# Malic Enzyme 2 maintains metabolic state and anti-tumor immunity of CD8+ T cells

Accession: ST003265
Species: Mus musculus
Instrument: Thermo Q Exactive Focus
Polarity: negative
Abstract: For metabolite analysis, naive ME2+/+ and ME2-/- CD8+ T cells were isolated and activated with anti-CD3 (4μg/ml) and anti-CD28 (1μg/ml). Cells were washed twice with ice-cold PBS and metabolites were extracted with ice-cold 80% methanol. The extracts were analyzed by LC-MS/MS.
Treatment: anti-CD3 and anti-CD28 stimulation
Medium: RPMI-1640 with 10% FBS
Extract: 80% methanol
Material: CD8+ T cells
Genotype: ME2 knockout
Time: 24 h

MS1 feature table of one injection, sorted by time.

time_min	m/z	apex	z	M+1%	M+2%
25.05	198.955	1.4e5	-	-	-
25.05	348.857	1.3e5	-	-	-
25.06	208.935	1.1e6	-	-	-
25.06	293.891	1.1e6	1	11	-
25.06	336.899	1.0e6	1	21	12
25.06	272.895	9.9e5	-	-	-
25.06	254.884	9.0e5	-	-	-
25.06	288.890	7.8e5	-	-	-
25.06	176.936	6.9e5	-	-	-
25.06	294.889	5.3e5	-	-	-
25.06	210.932	4.2e5	-	-	-
25.06	130.088	4.2e5	-	-	-
25.06	270.879	3.4e5	-	-	-
25.06	508.814	3.4e5	1	32	-
25.06	396.866	3.2e5	-	-	-
25.06	300.968	3.1e5	-	-	-
25.06	288.909	2.8e5	-	-	-
25.06	474.844	2.5e5	-	-	-
25.06	332.862	1.8e5	-	-	-
25.06	220.147	1.8e5	-	-	-
25.06	314.942	1.6e5	-	-	-
25.06	352.859	1.5e5	-	-	-
25.08	370.870	2.2e6	1	23	19
25.08	233.925	1.0e6	1	15	9
25.08	234.922	7.6e5	-	-	-
25.08	311.902	4.5e5	1	16	18
25.08	394.906	4.0e5	1	33	23
25.08	374.895	3.4e5	1	23	-
25.08	312.899	3.2e5	-	-	-
25.08	236.928	3.0e5	-	-	-
25.08	434.862	3.0e5	1	18	23
25.08	412.826	2.9e5	-	-	-
25.08	136.991	2.8e5	-	-	-
25.08	156.002	2.7e5	-	-	-
25.08	91.030	2.5e5	-	-	-
25.08	414.877	2.2e5	-	-	-
25.08	274.881	2.0e5	-	-	-
25.08	401.089	1.7e5	-	-	-
25.08	209.935	1.5e5	-	-	-
25.09	96.978	8.1e5	-	-	-
25.09	156.944	7.0e5	-	-	-
25.09	286.912	6.8e5	-	-	-
25.09	430.836	4.8e5	1	39	19
25.09	304.928	3.2e5	-	-	-
25.09	82.030	3.1e5	-	-	-
25.09	336.936	2.3e5	-	-	-
25.09	364.890	1.7e5	-	-	-
25.09	454.873	1.6e5	-	-	-
25.09	233.979	1.4e5	-	-	-
25.11	174.955	1.8e6	-	-	-
25.11	178.984	9.1e5	-	-	-
25.11	134.036	2.4e5	-	-	-
25.11	121.041	1.7e5	-	-	-
25.11	470.829	1.6e5	-	-	-
25.11	172.143	1.5e5	-	-	-
25.12	172.954	1.9e5	-	-	-
25.12	391.909	1.8e5	-	-	-
25.12	158.951	1.7e5	-	-	-
25.12	156.999	1.6e5	-	-	-
25.14	83.025	1.8e6	1	4	-
25.14	155.947	9.2e5	-	-	-
25.14	177.017	3.0e5	-	-	-
25.14	118.041	1.3e5	-	-	-
25.15	122.036	1.9e5	-	-	-
25.15	314.026	1.8e5	-	-	-
25.15	252.979	1.4e5	-	-	-
25.15	129.092	1.3e5	-	-	-
25.17	244.961	4.9e5	-	-	-
25.17	172.954	1.8e5	-	-	-
25.17	148.973	1.7e5	-	-	-
25.19	121.030	8.1e5	-	-	-
25.19	315.928	1.5e5	-	-	-
25.19	145.052	1.5e5	-	-	-
25.19	124.052	1.4e5	-	-	-
25.22	109.041	8.0e5	-	-	-
25.22	227.005	3.5e5	-	-	-
25.22	132.057	3.3e5	-	-	-
25.22	120.057	1.9e5	-	-	-
25.22	107.036	1.8e5	-	-	-
25.22	133.014	1.8e5	-	-	-
25.23	179.038	1.3e6	-	-	-
25.23	96.978	9.0e5	-	-	-
25.23	184.995	1.9e5	-	-	-
25.23	172.964	1.4e5	-	-	-
25.25	178.984	1.3e6	-	-	-
25.25	121.021	1.6e5	-	-	-
25.25	156.952	1.5e5	-	-	-
25.26	94.983	2.1e5	-	-	-
25.26	168.981	1.9e5	-	-	-
25.28	95.980	1.3e6	-	-	-
25.28	114.936	8.2e5	-	-	-
25.28	226.951	2.0e5	-	-	-
25.29	250.145	4.2e5	-	-	-
25.29	254.907	3.2e5	-	-	-
25.29	155.027	1.5e5	-	-	-
25.29	234.158	1.3e5	-	-	-
25.31	96.978	9.2e5	-	-	-
25.35	114.936	1.2e6	-	-	-
25.37	233.155	4.4e5	-	-	-
25.37	180.992	1.4e5	-	-	-
